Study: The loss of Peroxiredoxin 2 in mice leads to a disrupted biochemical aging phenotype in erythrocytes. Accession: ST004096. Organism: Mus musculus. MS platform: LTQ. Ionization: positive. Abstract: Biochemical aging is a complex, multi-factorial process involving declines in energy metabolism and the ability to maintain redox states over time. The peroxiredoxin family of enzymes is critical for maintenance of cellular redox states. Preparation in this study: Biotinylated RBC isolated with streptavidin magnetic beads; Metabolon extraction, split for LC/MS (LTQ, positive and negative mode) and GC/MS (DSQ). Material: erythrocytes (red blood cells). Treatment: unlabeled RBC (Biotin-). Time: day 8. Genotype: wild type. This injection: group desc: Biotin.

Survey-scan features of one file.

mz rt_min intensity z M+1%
146.2 0.52 1.2e6 - -
164.9 0.53 9.5e4 - -
150.9 0.54 2.7e5 - -
105.0 0.54 1.9e5 - -
119.0 0.54 1.3e5 - -
137.0 0.54 1.2e5 - -
147.1 0.57 7.1e5 1 9
133.1 0.57 1.7e5 1 15
462.7 0.60 9.9e4 - -
298.2 0.61 9.7e4 - -
578.5 0.62 1.6e5 1 20
698.5 0.63 1.1e5 1 32
190.8 0.64 1.1e6 1 3
107.0 0.64 9.6e5 1 2
122.9 0.64 9.6e5 - -
258.9 0.64 4.2e5 1 4
342.7 0.64 4.1e5 1 6
206.9 0.64 4.0e5 1 6
152.9 0.64 3.4e5 - -
326.8 0.64 3.1e5 - -
358.7 0.64 2.6e5 - -
227.1 0.64 2.5e5 - -
410.7 0.64 2.4e5 - -
478.7 0.64 2.4e5 - -
426.6 0.64 2.1e5 1 11
562.6 0.64 2.1e5 - -
242.9 0.64 2.1e5 1 8
510.6 0.64 2.1e5 - -
290.8 0.64 1.9e5 - -
646.5 0.64 1.6e5 1 27
546.6 0.64 1.5e5 1 14
310.8 0.64 1.4e5 - -
630.5 0.64 1.4e5 1 31
730.4 0.64 1.4e5 1 25
714.5 0.64 1.3e5 1 36
526.6 0.64 1.1e5 - -
594.5 0.64 1.1e5 - -
614.6 0.64 1.1e5 1 15
798.4 0.64 1.0e5 1 37
189.2 0.64 2.3e6 - -
168.8 0.64 7.2e5 - -
274.9 0.64 4.2e5 - -
494.6 0.64 3.1e5 1 12
125.0 0.64 1.7e5 - -
442.6 0.64 1.2e5 - -
159.0 0.64 1.1e5 - -
276.9 0.64 1.1e5 - -
496.7 0.64 9.6e4 1 16
236.2 0.65 1.3e5 - -
104.1 0.65 9.1e6 1 6
175.0 0.65 1.2e6 1 8
198.1 0.65 1.9e5 - -
252.3 0.65 1.1e5 - -
128.1 0.65 1.1e5 - -
156.1 0.65 1.0e5 - -
144.1 0.65 1.0e5 - -
147.1 0.66 3.3e6 - -
134.1 0.66 8.4e5 - -
133.1 0.66 2.2e5 - -
164.1 0.66 1.4e5 - -
185.1 0.66 1.1e5 - -
126.1 0.67 1.5e5 - -
184.1 0.67 9.9e4 - -
226.1 0.67 3.9e5 - -
210.1 0.67 3.0e5 - -
120.2 0.67 1.4e5 - -
397.0 0.67 1.2e5 1 19
277.0 0.67 1.1e5 - -
131.0 0.67 1.0e5 - -
99.2 0.67 9.9e4 - -
117.0 0.67 9.9e4 - -
383.8 0.67 9.6e4 1 13
285.9 0.68 1.5e6 1 9
205.1 0.68 5.3e5 1 12
148.1 0.68 4.6e5 1 9
204.1 0.68 1.0e5 - -
162.1 0.68 3.0e6 1 8
170.0 0.68 1.2e6 1 9
357.0 0.68 5.9e5 1 14
339.1 0.68 2.7e5 1 14
472.7 0.68 2.2e5 1 13
201.4 0.68 1.6e5 - -
285.2 0.69 5.0e5 - -
202.0 0.69 4.6e5 - -
152.1 0.69 3.8e5 - -
374.8 0.69 3.3e5 1 19
187.9 0.69 2.7e5 - -
356.1 0.69 2.4e5 - -
373.9 0.69 2.2e5 - -
219.9 0.69 1.4e5 1 25
338.3 0.69 1.2e5 - -
118.1 0.70 2.8e6 1 7
169.2 0.70 3.1e5 - -
176.1 0.70 2.1e5 1 9
146.1 0.72 1.4e6 - -
132.1 0.74 4.7e5 - -
116.1 0.76 7.6e5 - -
310.0 0.76 1.1e5 1 17
162.1 0.76 1.0e5 - -
230.1 0.79 2.0e6 1 13
